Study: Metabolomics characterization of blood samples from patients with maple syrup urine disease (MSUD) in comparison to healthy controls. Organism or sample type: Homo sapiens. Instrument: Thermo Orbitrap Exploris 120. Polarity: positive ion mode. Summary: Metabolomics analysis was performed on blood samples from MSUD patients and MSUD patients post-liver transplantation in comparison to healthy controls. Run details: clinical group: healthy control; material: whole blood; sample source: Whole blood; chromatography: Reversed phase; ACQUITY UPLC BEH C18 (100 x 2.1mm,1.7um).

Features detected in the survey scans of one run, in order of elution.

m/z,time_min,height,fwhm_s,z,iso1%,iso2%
125.0711,2.70,1.2e5,38,-,-,-
751.5730,2.70,1.1e5,5,-,-,-
805.5555,2.70,9.0e5,5,-,-,-
830.5688,2.70,3.4e5,4,1,48,-
797.5293,2.70,2.7e5,5,-,-,-
788.5578,2.70,1.8e5,5,1,57,-
767.5769,2.70,1.8e5,5,-,-,-
174.1277,2.70,1.5e5,98,-,-,-
796.5473,2.70,1.4e5,5,-,-,-
495.4047,2.70,1.2e5,5,-,-,-
504.3427,2.70,6.0e5,4,1,26,-
236.1677,2.70,2.3e5,6,-,-,-
790.5738,2.70,1.6e5,4,1,46,-
724.5457,2.70,1.4e5,5,-,-,-
447.2872,2.70,1.4e5,3,-,-,-
820.5258,2.70,1.4e5,5,1,49,-
698.5293,2.70,1.4e5,3,-,-,-
778.5371,2.70,1.3e5,5,-,-,-
698.4373,2.70,1.3e5,4,1,45,-
453.2953,2.71,3.1e5,3,-,-,-
542.3219,2.71,2.2e5,3,-,-,-
816.5893,2.71,2.0e5,5,1,46,-
616.4635,2.71,1.4e5,6,-,-,-
622.4083,2.71,1.4e5,11,-,-,-
794.5319,2.71,1.3e5,4,1,50,-
87.0640,2.71,1.2e5,5,-,-,-
764.5564,2.71,1.1e5,5,1,56,-
725.5575,2.71,8.6e5,5,-,-,-
796.5260,2.71,6.5e5,6,-,-,-
754.5366,2.71,6.2e5,5,1,44,-
762.5922,2.71,5.4e5,62,-,-,-
431.3132,2.71,4.9e5,3,1,28,-
86.7285,2.71,4.7e5,5,-,-,-
425.2147,2.71,4.4e5,8,-,-,-
673.4248,2.71,3.9e5,4,-,-,-
454.3892,2.71,3.8e5,3,1,28,-
663.4540,2.71,3.7e5,9,1,50,-
766.5737,2.71,3.5e5,5,-,-,-
86.9525,2.71,3.0e5,4,-,-,-
685.4362,2.71,2.9e5,5,-,-,-
828.5526,2.71,2.8e5,5,1,57,-
798.5418,2.71,2.7e5,6,-,-,-
86.8400,2.71,2.2e5,5,-,-,-
531.3617,2.71,2.1e5,3,-,-,-
721.5073,2.71,2.1e5,5,1,46,-
84.5100,2.71,2.0e5,37,-,-,-
700.4532,2.71,2.0e5,5,1,41,-
733.5579,2.71,2.0e5,28,-,-,-
794.6061,2.71,1.7e5,51,1,50,-
792.5894,2.71,1.5e5,5,1,58,-
554.3931,2.71,1.2e5,5,-,-,-
483.3643,2.71,1.1e5,10,-,-,-
409.3312,2.72,8.9e5,3,1,28,-
833.5870,2.72,5.0e5,5,1,53,-
680.4805,2.72,4.8e5,8,-,-,-
756.5530,2.72,3.7e5,5,1,45,-
794.5677,2.72,2.9e5,5,-,-,-
816.6231,2.72,2.5e5,6,-,-,-
802.5363,2.72,1.7e5,5,1,53,-
824.5570,2.72,1.5e5,5,1,61,-
344.2618,2.72,1.5e5,6,-,-,-
818.6392,2.72,1.4e5,7,-,-,-
764.5230,2.73,1.4e5,13,-,-,-
577.4830,2.73,1.3e5,9,-,-,-
517.3869,2.73,1.1e5,6,-,-,-
709.5154,2.74,3.2e5,14,1,28,-
562.3272,2.74,2.5e5,6,-,-,-
116.1072,2.74,3.1e5,60,-,-,-
207.1240,2.74,2.1e5,81,-,-,-
251.1853,2.75,2.1e5,62,-,-,-
684.2033,2.76,1.4e5,20,-,-,-
101.0712,2.78,1.4e6,2,-,-,-
708.5120,2.78,6.3e5,15,-,-,-
87.4007,2.78,1.1e5,62,-,-,-
285.2981,2.78,2.8e5,6,-,-,-
536.1656,2.79,7.2e5,9,1,40,26
99.0555,2.83,3.3e5,1,-,-,-
801.5532,2.86,1.3e5,4,1,56,-
84.2861,2.87,3.3e5,33,-,-,-
101.0712,2.88,1.5e6,5,-,-,-
116.1436,2.88,5.8e5,76,-,-,-
87.0918,2.89,5.8e5,1,-,-,-
83.0605,2.89,5.6e5,1,-,-,-
97.0762,2.89,4.1e5,2,-,-,-
99.0556,2.89,3.9e5,1,-,-,-
128.1184,2.89,3.7e5,1,-,-,-
111.0919,2.89,3.1e5,1,-,-,-
113.1075,2.89,2.8e5,1,-,-,-
151.0972,2.89,1.1e5,1,-,-,-
617.4756,2.90,3.1e5,13,-,-,-
279.2318,2.91,1.1e5,7,-,-,-
595.4937,2.92,2.8e5,9,-,-,-
83.0605,2.92,6.0e5,1,-,-,-
87.0919,2.92,5.0e5,1,-,-,-
99.0555,2.92,4.9e5,1,-,-,-
97.0763,2.92,3.4e5,2,-,-,-
111.0919,2.92,2.9e5,1,-,-,-
128.1184,2.92,2.7e5,1,-,-,-
101.0712,2.92,1.4e6,1,-,-,-
101.0712,2.94,1.4e6,2,-,-,-
678.4709,2.94,1.5e5,20,-,-,-
151.0974,2.94,1.2e5,2,-,-,-
596.4970,2.97,1.2e5,11,-,-,-
612.5201,2.98,2.3e5,12,-,-,-
618.4789,2.98,1.2e5,14,-,-,-
101.0712,2.98,1.5e6,2,-,-,-
101.0712,3.00,1.5e6,3,-,-,-
546.3533,3.06,1.4e6,6,1,28,6
808.5834,3.06,1.1e6,8,1,54,-
80.0370,3.06,5.3e5,85,-,-,-
518.3219,3.06,4.7e5,6,1,30,-
805.5558,3.06,2.5e5,8,-,-,-
358.2774,3.06,1.8e5,6,-,-,-
86.7285,3.06,1.6e5,6,-,-,-
700.4529,3.06,1.6e5,4,1,40,-
802.5363,3.06,1.5e5,5,1,48,-
833.5879,3.06,1.5e5,9,-,-,-
804.5520,3.07,5.0e5,7,-,-,-
485.3603,3.07,1.1e5,4,1,34,-
128.1184,3.08,1.1e5,2,-,-,-
101.0712,3.08,1.4e6,3,-,-,-
463.3783,3.09,2.8e5,8,-,-,-
101.0712,3.11,1.5e6,2,-,-,-
83.0605,3.11,7.1e5,1,-,-,-
97.0762,3.11,4.1e5,2,-,-,-
87.0918,3.11,3.8e5,1,-,-,-
99.0555,3.11,3.5e5,1,-,-,-
111.0919,3.11,3.1e5,1,-,-,-
128.1184,3.11,2.7e5,1,-,-,-
508.4361,3.14,1.7e5,4,1,34,-
110.0202,3.15,2.4e5,12,-,-,-
299.2581,3.17,1.9e5,11,1,23,-
619.4913,3.18,3.0e5,12,-,-,-
182.9851,3.18,2.2e5,13,-,-,-
401.3414,3.18,1.5e5,5,1,28,-
199.1261,3.22,1.3e5,53,-,-,-
614.5359,3.24,1.6e5,9,1,41,-
620.4946,3.24,1.3e5,12,1,35,-
317.2686,3.24,1.1e5,9,-,-,-
113.1075,3.25,2.7e5,1,-,-,-
281.2475,3.25,1.8e5,12,1,18,-
747.5343,3.25,1.1e5,6,2,101,-
83.0605,3.25,7.1e5,1,-,-,-
87.0919,3.25,4.8e5,1,-,-,-
97.0763,3.25,4.1e5,1,-,-,-
111.0919,3.25,3.6e5,1,-,-,-
72.0807,3.25,1.8e5,26,-,-,-
123.0793,3.25,1.5e5,1,-,-,-
102.1265,3.25,1.5e5,2,-,-,-
151.0976,3.25,1.5e5,1,-,-,-
125.1075,3.25,1.2e5,2,-,-,-
84.0809,3.25,1.2e5,1,-,-,-
725.5207,3.26,1.5e5,4,2,72,-
703.5082,3.27,1.8e5,5,1,30,-
69.0447,3.28,8.8e5,40,-,-,-
681.4949,3.28,2.3e5,5,2,86,-
704.0095,3.28,1.4e5,4,-,-,-
659.4818,3.29,2.7e5,6,2,78,-
637.9703,3.29,2.4e5,5,1,18,-
615.4554,3.30,3.3e5,6,2,86,-
637.4686,3.31,3.2e5,5,1,44,-
593.9440,3.33,2.2e5,6,2,42,-
593.4423,3.34,3.7e5,5,1,26,-
571.4292,3.34,3.6e5,5,2,60,-
83.0605,3.34,4.4e5,1,-,-,-
87.0918,3.34,3.8e5,1,-,-,-
128.1184,3.34,3.5e5,2,-,-,-
97.0763,3.34,2.9e5,1,-,-,-
99.0555,3.34,2.9e5,1,-,-,-
111.0919,3.34,2.8e5,1,-,-,-
113.1075,3.34,2.6e5,1,-,-,-
549.4161,3.35,3.5e5,4,2,63,-
527.4029,3.35,3.1e5,4,-,-,-
527.9045,3.37,1.7e5,5,2,43,-
505.3897,3.38,1.9e5,4,2,59,-
252.2169,3.40,2.4e5,22,-,-,-
90.9768,3.44,1.1e6,3,-,-,-
86.0966,3.45,1.3e6,8,1,4,-
818.6392,3.47,1.6e5,15,-,-,-
123.9645,3.47,1.3e5,10,-,-,-
201.2325,3.47,1.9e5,11,-,-,-
116.1072,3.48,4.1e5,36,-,-,-
118.1228,3.49,4.6e5,15,1,7,-
190.9573,3.50,1.7e5,9,-,-,-
143.1543,3.51,4.1e5,9,-,-,-
128.1435,3.51,1.3e5,11,-,-,-
315.1778,3.51,1.1e5,13,-,-,-
230.1444,3.51,1.0e5,11,-,-,-
173.2012,3.52,8.3e5,12,-,-,-
273.1673,3.52,4.4e5,20,-,-,-
215.1254,3.52,3.2e5,13,-,-,-
167.1543,3.52,8.3e5,8,1,10,-
169.1699,3.53,1.4e6,6,1,10,-
188.9576,3.53,1.9e5,8,-,-,-
229.1410,3.54,9.2e5,13,-,-,-
83.0605,3.54,6.7e5,1,-,-,-
97.0763,3.54,3.9e5,2,-,-,-
87.0918,3.54,2.2e5,1,-,-,-
111.0919,3.54,2.1e5,1,-,-,-
113.1075,3.54,1.8e5,6,-,-,-
